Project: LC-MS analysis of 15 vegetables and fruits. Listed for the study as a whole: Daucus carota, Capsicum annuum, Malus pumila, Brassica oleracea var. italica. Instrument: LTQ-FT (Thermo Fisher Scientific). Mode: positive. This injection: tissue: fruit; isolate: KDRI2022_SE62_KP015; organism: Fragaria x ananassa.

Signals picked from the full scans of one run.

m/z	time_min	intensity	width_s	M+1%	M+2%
937.205	41.55	3.5e4	22	-	-
613.692	41.55	2.6e4	122	-	-
714.168	41.55	1.8e4	71	-	-
223.071	41.55	9.9e3	19	-	-
207.158	41.55	8.7e3	38	-	-
1427.349	41.60	3.8e4	138	-	-
1002.740	41.60	3.5e4	128	70	-
850.212	41.60	3.2e4	43	-	-
936.080	41.60	2.1e4	29	-	-
857.270	41.60	1.8e4	19	-	-
562.074	41.60	1.4e4	47	-	-
970.097	41.65	1.9e4	22	-	-
994.741	41.65	1.6e4	40	-	-
847.067	41.65	1.5e4	29	-	-
919.080	41.72	4.6e4	25	-	-
463.195	41.72	4.4e4	14	-	-
324.207	41.72	3.8e4	2183	-	-
237.087	41.72	1.0e4	46	-	-
305.065	41.77	4.3e4	23	-	-
1010.725	41.77	2.7e4	36	-	-
967.410	41.77	2.3e4	22	-	-
1444.336	41.77	2.0e4	39	-	-
1147.274	41.77	1.9e4	96	-	-
841.129	41.77	1.4e4	29	-	-
186.076	41.77	9.6e3	41	-	-
484.144	41.82	7.4e4	23	-	-
364.197	41.82	5.6e4	17	-	-
168.065	41.82	5.3e4	20	-	-
254.102	41.82	5.1e4	39	-	-
408.223	41.82	4.9e4	13	-	-
238.071	41.82	4.1e4	192	-	-
271.081	41.82	4.1e4	17	-	-
236.091	41.82	2.3e4	17	-	-
540.246	41.82	2.2e4	17	-	-
261.088	41.82	1.9e4	32	-	-
307.101	41.82	1.7e4	33	-	-
315.180	41.88	5.5e4	15	-	-
378.249	41.88	4.5e4	15	-	-
747.087	41.88	3.6e4	212	-	-
297.170	41.88	2.2e4	12	-	-
